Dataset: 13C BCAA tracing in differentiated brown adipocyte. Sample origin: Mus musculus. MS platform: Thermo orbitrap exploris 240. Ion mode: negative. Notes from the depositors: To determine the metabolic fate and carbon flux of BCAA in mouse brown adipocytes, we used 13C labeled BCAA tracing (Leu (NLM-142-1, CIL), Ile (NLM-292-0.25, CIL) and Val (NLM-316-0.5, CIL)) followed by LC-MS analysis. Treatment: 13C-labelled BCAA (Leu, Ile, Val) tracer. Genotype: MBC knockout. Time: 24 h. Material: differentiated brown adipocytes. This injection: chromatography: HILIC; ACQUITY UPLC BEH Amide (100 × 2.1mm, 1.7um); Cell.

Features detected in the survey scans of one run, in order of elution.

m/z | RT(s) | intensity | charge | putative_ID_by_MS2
249.022 | 336 | 8.5e6 | 1 | C4H13N2O6S2-
499.051 | 336 | 2.4e6 | 1 |
624.066 | 336 | 1.4e6 | 1 |
749.081 | 336 | 1.1e6 | 1 |
124.007 | 337 | 4.2e7 | 1 | C2H7NO3S [M-H]-
304.071 | 337 | 9.3e6 | 1 |
121.088 | 337 | 1.8e6 | - |
119.035 | 337 | 1.4e6 | - |
119.976 | 337 | 1.2e6 | - | C2H2NO3S-
151.061 | 338 | 2.8e6 | - | C5H11O5-
271.004 | 338 | 2.5e6 | 1 |
202.079 | 339 | 2.5e7 | 1 |
180.067 | 339 | 1.2e7 | 1 |
121.089 | 340 | 2.8e7 | 1 |
89.024 | 340 | 9.6e6 | - | C3H5O3-
179.056 | 340 | 8.6e6 | - |
360.130 | 340 | 8.3e6 | 1 |
116.072 | 340 | 3.2e6 | 1 |
146.046 | 340 | 2.5e6 | 1 |
301.152 | 340 | 2.5e6 | 1 |
105.019 | 340 | 1.5e6 | 1 | C3H5O4-
161.046 | 340 | 1.4e6 | - |
120.085 | 340 | 1.1e6 | - |
262.070 | 340 | 1.1e6 | 1 |
308.099 | 341 | 3.8e6 | 1 |
135.030 | 341 | 3.4e6 | - |
242.052 | 342 | 9.6e6 | 1 |
217.030 | 342 | 6.7e6 | - |
141.017 | 342 | 2.3e6 | - |
113.024 | 342 | 1.4e6 | - |
216.036 | 342 | 1.3e6 | - |
112.986 | 343 | 1.3e6 | - |
215.033 | 344 | 2.7e7 | 1 |
242.052 | 344 | 9.8e6 | - |
120.029 | 344 | 4.3e6 | 1 |
224.068 | 344 | 1.1e6 | 1 | C9H10N3O4-
202.079 | 345 | 2.2e7 | - |
179.056 | 345 | 1.7e7 | 1 |
89.024 | 345 | 1.2e7 | - | C3H5O3-
367.105 | 345 | 9.1e6 | 1 |
